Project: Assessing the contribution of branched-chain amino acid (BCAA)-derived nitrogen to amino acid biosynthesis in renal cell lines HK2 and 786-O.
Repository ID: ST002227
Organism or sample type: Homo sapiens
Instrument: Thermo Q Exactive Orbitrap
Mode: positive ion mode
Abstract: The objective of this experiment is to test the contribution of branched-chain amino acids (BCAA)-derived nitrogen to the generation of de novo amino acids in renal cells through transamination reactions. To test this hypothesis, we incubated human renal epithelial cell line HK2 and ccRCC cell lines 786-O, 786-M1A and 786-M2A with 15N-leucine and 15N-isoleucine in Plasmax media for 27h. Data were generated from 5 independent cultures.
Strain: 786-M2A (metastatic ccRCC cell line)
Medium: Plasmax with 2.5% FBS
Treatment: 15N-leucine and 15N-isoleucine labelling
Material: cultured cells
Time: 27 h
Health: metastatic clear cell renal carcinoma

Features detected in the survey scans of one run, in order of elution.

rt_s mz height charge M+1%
737 198.112 1.3e5 - -
737 144.999 1.3e5 - -
737 177.957 1.2e5 - -
737 140.081 1.1e5 - -
739 142.948 9.8e5 - -
739 103.955 7.3e5 - -
739 438.841 6.7e5 - -
739 260.010 3.6e5 - -
739 336.893 2.4e5 - -
739 373.910 2.0e5 - -
739 144.976 1.6e5 - -
739 275.933 1.5e5 - -
739 188.957 1.5e5 - -
739 450.017 1.3e5 - -
739 550.819 1.0e5 - -
740 203.006 2.0e5 - -
740 482.804 1.9e5 - -
740 187.998 1.6e5 - -
740 236.994 1.3e5 - -
740 578.773 9.2e4 - -
741 218.983 7.4e5 - -
741 105.953 3.9e5 - -
741 232.190 3.8e5 - -
741 316.960 2.4e5 - -
741 262.143 1.9e5 - -
741 190.957 1.4e5 - -
741 558.799 1.0e5 - -
742 247.047 1.2e5 - -
742 478.833 1.2e5 - -
742 261.036 8.3e4 - -
744 145.979 2.1e5 - -
744 452.842 1.5e5 - -
744 243.026 1.4e5 - -
745 429.031 5.7e5 - -
745 212.128 1.7e5 - -
745 212.063 1.5e5 - -
745 256.927 9.8e4 - -
745 283.018 8.7e4 - -
746 244.117 1.2e5 - -
746 217.987 1.1e5 - -
